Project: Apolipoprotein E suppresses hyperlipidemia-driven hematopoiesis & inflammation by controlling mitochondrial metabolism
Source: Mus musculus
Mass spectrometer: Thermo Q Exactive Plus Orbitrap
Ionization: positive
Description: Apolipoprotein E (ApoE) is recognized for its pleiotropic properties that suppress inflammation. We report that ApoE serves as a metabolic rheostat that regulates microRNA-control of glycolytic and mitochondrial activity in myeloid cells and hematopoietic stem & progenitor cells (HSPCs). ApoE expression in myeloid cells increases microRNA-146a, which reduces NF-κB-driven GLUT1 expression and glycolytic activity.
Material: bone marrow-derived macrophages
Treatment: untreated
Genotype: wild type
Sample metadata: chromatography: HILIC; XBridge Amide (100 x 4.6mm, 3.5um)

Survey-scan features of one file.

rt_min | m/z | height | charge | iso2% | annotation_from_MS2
13.17 | 428.0363 | 2.6e6 | 1 | 2 |
13.17 | 305.0272 | 2.4e6 | 1 | - |
13.20 | 105.0423 | 8.9e6 | - | - |
13.28 | 64.0160 | 9.9e6 | - | - |
13.28 | 105.0423 | 9.0e6 | - | - |
13.28 | 146.1651 | 4.4e6 | - | - | spermidine, C7H19N3 [M+H]+
13.28 | 146.0188 | 2.2e6 | - | - |
13.28 | 90.0550 | 1.9e6 | - | - |
13.31 | 133.1336 | 2.1e6 | 1 | - |
13.34 | 83.0604 | 8.3e6 | - | - |
13.34 | 203.1502 | 4.4e6 | 1 | - |
13.37 | 114.0662 | 1.7e6 | - | - |
13.46 | 83.0604 | 7.3e6 | - | - |
13.54 | 104.9924 | 5.6e6 | - | - |
13.57 | 304.0790 | 1.6e6 | 1 | - |
13.60 | 276.1554 | 2.8e6 | 1 | 1 |
13.83 | 64.0160 | 8.7e6 | - | - |
13.83 | 83.0604 | 8.3e6 | - | - |
13.86 | 184.0733 | 4.3e7 | 1 | 1 | C5H15NO4P+
13.86 | 206.0552 | 8.7e6 | 1 | 1 |
13.86 | 222.0292 | 2.0e6 | 1 | 7 |
13.91 | 83.0604 | 8.3e6 | - | - |
13.97 | 142.0264 | 6.8e6 | - | - |
14.00 | 64.0160 | 8.1e6 | - | - |
14.00 | 104.9924 | 3.8e6 | - | - |
14.17 | 149.1285 | 2.7e6 | 1 | - |
14.29 | 427.0949 | 2.4e6 | 1 | 6 |
14.32 | 122.0812 | 4.4e6 | - | - |
14.37 | 508.0028 | 1.1e7 | 1 | 3 |
14.37 | 83.0604 | 8.3e6 | - | - |
14.37 | 64.0160 | 7.5e6 | - | - |
14.37 | 105.0423 | 5.9e6 | - | - |
14.37 | 529.9854 | 2.2e6 | 1 | 3 |
14.37 | 525.0295 | 1.7e6 | 1 | - |
14.46 | 64.0160 | 7.6e6 | - | - |
14.46 | 246.1812 | 3.0e6 | - | - |
14.57 | 175.1189 | 7.5e7 | 1 | - | Arginine, C6H14N4O2 [M+H]+
14.57 | 260.1969 | 2.1e7 | 1 | 1 |
14.57 | 83.0604 | 9.0e6 | - | - |
14.57 | 64.0160 | 8.5e6 | - | - |
14.60 | 357.2493 | 2.0e6 | 1 | 2 |
14.68 | 189.1597 | 1.1e7 | 1 | - |
14.79 | 130.0863 | 8.3e6 | - | - |
14.79 | 142.0265 | 2.8e6 | - | - |
14.79 | 123.0553 | 1.8e6 | - | - | C6H6N2O [M+H]+
14.82 | 64.0160 | 6.7e6 | - | - |
14.82 | 90.0550 | 1.7e6 | - | - |
14.88 | 146.1652 | 4.9e6 | 1 | - | spermidine, C7H19N3 [M+H]+
14.91 | 147.1128 | 4.3e7 | 1 | - |
14.91 | 130.0863 | 1.1e7 | 1 | - | C6H12NO2+
14.91 | 132.1019 | 2.6e6 | - | - | C6H14NO2+
14.99 | 83.0604 | 9.0e6 | - | - |
15.02 | 613.1580 | 1.5e7 | 1 | 9 |
15.05 | 161.1284 | 2.2e7 | 1 | - |
15.05 | 144.1020 | 2.2e6 | 1 | - |
15.07 | 64.0160 | 5.9e6 | - | - |
15.07 | 122.0812 | 4.3e6 | - | - |
15.10 | 105.0424 | 4.7e6 | - | - |
15.10 | 146.1652 | 4.3e6 | - | - | spermidine, C7H19N3 [M+H]+
15.19 | 502.0023 | 2.3e6 | 1 | 3 |
15.21 | 90.0550 | 1.6e6 | - | - |
15.30 | 105.0424 | 4.9e6 | - | - |
15.33 | 146.1652 | 3.7e6 | - | - | spermidine, C7H19N3 [M+H]+
15.33 | 132.1019 | 2.5e6 | - | - | C6H14NO2+
15.39 | 83.0604 | 7.6e6 | - | - |
15.56 | 64.0160 | 3.9e6 | - | - |
15.59 | 146.1652 | 3.5e6 | - | - | spermidine, C7H19N3 [M+H]+
15.59 | 175.1440 | 2.1e6 | 1 | - |
15.70 | 83.0604 | 6.8e6 | - | - |
15.73 | 132.1020 | 2.4e6 | - | - | C6H14NO2+
15.79 | 83.0604 | 6.7e6 | - | - |
15.82 | 146.1652 | 3.3e6 | - | - | spermidine, C7H19N3 [M+H]+
15.90 | 105.0424 | 3.9e6 | - | - |
15.93 | 83.0604 | 6.7e6 | - | - |
15.93 | 146.1652 | 3.5e6 | - | - | spermidine, C7H19N3 [M+H]+
16.05 | 64.0160 | 3.6e6 | - | - |
16.11 | 64.0160 | 3.8e6 | - | - |
16.19 | 146.1652 | 3.7e6 | - | - | spermidine, C7H19N3 [M+H]+
16.37 | 105.0424 | 3.6e6 | - | - |
16.54 | 81.0448 | 1.9e6 | - | - |
16.63 | 122.0812 | 4.1e6 | - | - |
16.63 | 105.0424 | 3.5e6 | - | - |
16.63 | 146.1652 | 3.4e6 | - | - | spermidine, C7H19N3 [M+H]+
16.63 | 132.1019 | 2.3e6 | - | - | C6H14NO2+
16.63 | 79.9897 | 2.3e6 | - | - |
16.77 | 83.0604 | 5.8e6 | - | - |
16.83 | 105.0424 | 3.6e6 | - | - |
16.83 | 79.9897 | 2.3e6 | - | - |
17.12 | 64.0160 | 3.0e6 | - | - |
17.21 | 81.0448 | 1.7e6 | - | - |
17.35 | 83.0604 | 5.6e6 | - | - |
17.41 | 132.1019 | 2.3e6 | - | - |
17.59 | 146.1652 | 1.6e6 | - | - | spermidine, C7H19N3 [M+H]+
17.62 | 64.0160 | 2.5e6 | - | - |
17.68 | 83.0604 | 5.7e6 | - | - |
17.76 | 105.0423 | 3.0e6 | - | - |
17.91 | 79.9897 | 2.4e6 | - | - |
18.03 | 105.0423 | 3.2e6 | - | - |
18.03 | 79.9897 | 2.5e6 | - | - |
18.05 | 83.0604 | 6.6e6 | - | - |
18.05 | 132.1019 | 2.3e6 | - | - | C6H14NO2+
18.17 | 79.9898 | 2.3e6 | - | - |
18.28 | 105.0423 | 3.1e6 | - | - |
18.28 | 81.0448 | 1.8e6 | - | - |
18.31 | 146.1652 | 4.1e6 | - | - | spermidine, C7H19N3 [M+H]+
18.34 | 83.0604 | 7.3e6 | - | - |
18.43 | 105.0423 | 3.5e6 | - | - |
18.43 | 81.0448 | 1.9e6 | - | - |
18.60 | 105.0423 | 3.8e6 | - | - |
18.63 | 81.0448 | 2.1e6 | - | - |
18.71 | 105.0423 | 3.6e6 | - | - |
18.77 | 83.0604 | 9.1e6 | - | - |
18.86 | 79.9897 | 3.2e6 | - | - |
